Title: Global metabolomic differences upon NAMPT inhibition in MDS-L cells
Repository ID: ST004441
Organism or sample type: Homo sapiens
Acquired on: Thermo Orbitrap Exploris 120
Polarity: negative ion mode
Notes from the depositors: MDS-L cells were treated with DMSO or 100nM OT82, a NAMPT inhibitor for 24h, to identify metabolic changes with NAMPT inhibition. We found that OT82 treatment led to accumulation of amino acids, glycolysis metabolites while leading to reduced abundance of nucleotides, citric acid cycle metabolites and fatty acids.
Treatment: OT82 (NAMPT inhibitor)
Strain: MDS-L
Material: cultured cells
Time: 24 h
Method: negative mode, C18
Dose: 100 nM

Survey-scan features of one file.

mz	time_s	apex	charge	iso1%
137.024	196	4.2e4	-	-
116.912	196	4.2e4	-	-
116.901	196	2.9e4	-	-
345.155	196	2.9e4	-	-
116.944	196	4.6e4	-	-
275.114	196	3.2e4	-	-
171.030	196	3.7e4	-	-
185.046	197	4.3e4	-	-
177.913	197	3.4e4	-	-
156.997	197	3.1e4	-	-
121.015	197	2.9e4	-	-
411.094	197	2.9e4	-	-
255.197	197	2.9e4	-	-
122.024	197	2.8e4	-	-
403.306	197	7.4e4	-	-
513.365	197	3.9e4	-	-
393.278	197	1.8e5	-	-
395.275	198	5.7e4	-	-
811.533	198	4.7e4	-	-
396.277	198	3.7e4	-	-
99.926	198	3.0e5	-	-
417.322	198	2.7e5	1	30
116.972	198	1.0e5	-	-
137.987	198	3.8e4	-	-
217.108	198	3.2e4	-	-
272.820	198	5.2e4	-	-
816.576	198	4.3e4	-	-
850.490	198	4.3e4	-	-
116.964	198	4.3e4	-	-
145.039	198	3.8e4	-	-
332.174	198	3.5e4	-	-
286.987	198	3.3e4	-	-
166.023	198	3.1e4	-	-
116.912	199	4.0e4	-	-
183.066	199	2.8e4	-	-
253.217	199	4.1e4	-	-
136.991	199	4.1e4	-	-
66.018	199	3.7e4	-	-
158.912	199	3.5e4	-	-
297.280	199	3.1e4	-	-
